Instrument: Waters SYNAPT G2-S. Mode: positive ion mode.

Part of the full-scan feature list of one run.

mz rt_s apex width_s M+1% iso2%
337.105 390 2.3e5 369 - -
832.585 390 7.4e4 12 51 -
870.541 390 2.7e4 12 49 -
729.591 393 2.2e4 12 49 -
732.555 399 1.0e7 12 54 9
754.536 399 1.7e6 12 34 6
770.510 399 1.4e6 12 40 12
551.503 399 1.0e5 12 - -
651.534 399 9.5e4 12 44 9
711.436 399 6.2e4 12 37 -
695.462 399 5.1e4 12 - -
733.515 399 3.4e4 12 48 -
782.570 405 1.3e7 14 62 14
804.552 405 2.3e6 14 38 7
820.526 405 2.0e6 14 38 12
184.074 405 4.5e5 17 - -
764.523 405 2.4e5 11 41 10
623.504 405 1.1e5 11 - -
761.451 405 7.7e4 11 38 -
745.478 405 7.2e4 11 - -
872.540 405 4.1e4 20 45 -
125.000 405 1.6e4 17 - -
577.519 413 1.9e5 17 36 6
836.544 413 3.6e4 9 53 -
859.530 413 1.6e4 14 - -
808.586 416 5.7e5 12 41 9
846.541 416 1.0e5 12 46 54
830.567 416 6.6e4 12 48 -
790.539 416 2.1e4 12 - -
758.570 422 1.6e7 15 - -
759.574 422 1.5e7 12 25 4
780.552 422 2.3e6 15 41 -
796.526 422 2.2e6 15 35 10
184.073 422 1.5e6 12 4 -
597.486 422 8.0e4 12 - -
737.452 422 7.4e4 15 38 15
721.479 422 6.3e4 15 40 -
125.000 422 5.0e4 12 - -
86.096 422 3.7e4 12 - -
98.984 422 2.3e4 12 - -
496.340 422 2.2e4 18 - -
575.504 422 1.6e4 15 - -
864.515 422 1.6e4 15 70 -
627.535 425 1.6e6 9 39 7
341.305 425 1.2e5 9 22 -
549.488 425 2.6e4 12 - -
683.502 428 6.9e4 9 38 -
909.547 428 6.6e4 9 - -
269.227 428 1.5e4 17 - -
653.551 431 2.0e4 14 46 -
784.585 434 2.2e6 14 45 9
740.523 434 7.1e5 11 34 7
822.541 434 5.5e5 14 39 12
599.504 434 4.1e5 11 36 -
806.568 434 3.6e5 14 39 -
313.273 434 5.9e4 14 - -
834.600 434 2.4e4 14 58 20
763.469 434 1.9e4 14 - -
578.522 438 1.6e4 14 - -
603.535 441 1.3e6 11 33 6
812.544 441 1.4e5 14 - -
834.526 441 2.0e4 9 - -
766.537 444 1.0e5 12 43 -
625.519 444 5.6e4 12 42 -
716.523 451 3.6e5 12 35 -
575.504 451 3.3e5 12 36 -
846.542 451 5.9e4 12 46 -
830.567 451 4.5e4 15 48 -
738.504 451 3.9e4 12 - -
784.586 454 8.5e6 12 54 12
822.541 454 1.6e6 12 39 10
806.568 454 1.4e6 12 37 -
808.582 454 5.2e5 12 35 -
184.074 454 2.3e5 12 - -
746.569 454 1.1e5 12 41 -
763.467 454 5.9e4 12 39 -
747.494 454 4.4e4 12 - -
874.555 454 3.0e4 12 - -
768.547 454 1.6e4 24 - -
603.535 457 2.3e5 12 35 7
788.543 457 9.1e4 12 42 -
742.538 463 4.1e4 14 41 -
601.519 463 3.5e4 14 39 -
810.601 467 2.7e5 14 43 10
848.556 467 6.9e4 14 47 18
832.581 467 3.3e4 14 52 -
457.272 467 2.7e4 93 - -
796.584 467 2.3e4 14 48 -
666.602 470 1.7e4 84 43 -
629.550 473 2.9e5 12 37 8
685.516 473 1.2e5 12 44 -
441.298 473 4.6e4 93 - -
337.106 479 2.2e5 93 16 -
429.240 479 3.5e4 93 - -
365.136 483 1.8e5 93 - -
261.110 483 2.0e4 93 16 -
766.538 483 2.0e4 18 45 -
772.585 486 8.3e4 12 43 11
413.266 486 7.2e4 93 - -
353.079 486 3.5e4 93 - -
810.541 486 2.8e4 12 45 -
742.538 486 2.2e4 12 - -
601.519 486 2.0e4 12 - -
301.141 486 1.8e4 96 - -
810.601 492 2.1e5 14 46 11
731.606 492 2.1e5 11 38 9
769.559 492 7.5e4 11 39 -
753.588 492 5.6e4 14 - -
848.556 492 5.2e4 14 46 -
629.550 492 4.9e4 14 44 -
832.581 492 2.8e4 14 - -
814.559 492 2.4e4 11 49 -
834.600 496 8.1e5 11 45 10
872.556 496 1.6e5 11 46 17
856.582 496 8.3e4 11 52 15
522.598 499 3.8e4 87 37 8
734.569 502 3.8e6 12 36 6
772.525 502 5.6e5 12 38 12
756.552 502 4.2e5 12 35 8
713.452 502 2.7e4 12 - -
697.478 502 1.6e4 12 - -
629.550 515 2.8e4 12 44 -
760.586 518 1.6e7 17 51 12
782.567 518 2.1e6 14 41 7
798.541 518 1.9e6 17 42 12
739.468 518 7.3e4 17 40 15
723.493 518 7.0e4 14 36 -
599.502 518 3.4e4 14 - -
866.528 518 1.9e4 17 65 -
761.658 518 1.6e4 14 - -
184.073 521 5.5e5 14 4 -
760.775 521 1.3e5 11 58 -
760.973 521 5.9e4 11 - -
125.000 521 2.1e4 14 - -
761.641 521 1.9e4 14 - -
86.097 521 1.7e4 17 - -
798.596 521 1.5e4 14 - -
520.508 525 2.3e5 14 32 -
560.501 525 2.1e5 11 - -
576.475 525 1.3e5 11 - -
792.554 531 9.8e4 12 45 13
651.534 531 5.1e4 12 47 -
810.600 534 6.8e6 12 43 8
848.557 534 7.9e5 12 43 14
832.582 534 6.8e5 12 39 8
789.483 534 3.3e4 12 46 -
773.508 534 2.4e4 12 - -
900.570 534 1.6e4 12 - -
605.550 537 8.3e4 15 39 9
836.615 540 4.7e4 12 53 -
661.515 540 1.5e4 12 - -
414.269 543 1.8e4 34 - -
786.601 554 1.2e7 17 62 14
824.556 554 8.4e5 14 41 13
808.582 554 7.8e5 14 42 -
184.074 554 3.2e5 11 - -
765.483 554 3.4e4 14 42 -
749.510 554 2.7e4 14 45 -
876.570 554 1.5e4 14 48 -
515.413 557 7.0e6 14 31 6
537.395 557 4.5e6 14 26 5
553.368 557 2.8e6 14 27 10
329.215 557 1.1e6 14 16 3
143.016 557 3.8e5 14 - -
532.439 557 1.2e5 14 31 -
347.225 557 1.1e5 14 - -
718.538 557 7.3e4 14 40 -
577.519 557 7.0e4 14 36 -
605.550 563 2.4e4 21 - -
668.618 563 2.2e4 79 41 -
768.553 569 4.5e6 12 42 8
627.534 569 2.3e6 12 41 7
663.454 569 5.9e5 12 36 7
341.305 569 3.8e5 12 19 -
790.535 569 3.3e5 12 42 -
806.509 569 1.3e5 12 45 -
607.391 569 1.2e5 12 37 -
828.491 569 6.8e4 12 - -
844.465 569 6.4e4 12 - -
701.410 569 5.6e4 15 43 15
551.328 569 5.2e4 15 36 -
685.436 569 5.0e4 18 44 12
812.518 569 4.6e4 12 46 -
269.227 569 3.2e4 12 - -
744.554 592 4.2e5 12 37 8
603.535 592 3.8e5 12 34 7
766.535 592 4.1e4 15 45 -
655.469 592 1.5e4 12 44 -
812.616 595 2.9e6 12 43 8
850.572 595 5.3e5 15 39 14
834.598 595 3.3e5 12 43 29
774.600 595 3.8e4 12 48 -
184.074 595 3.4e4 15 - -
791.498 595 1.9e4 15 - -
813.573 595 1.7e4 15 - -
874.572 595 1.7e4 12 53 -
694.634 604 1.6e4 84 45 13
679.470 621 2.5e4 15 47 -
629.550 636 1.9e4 14 - -
838.632 647 3.2e4 12 48 -
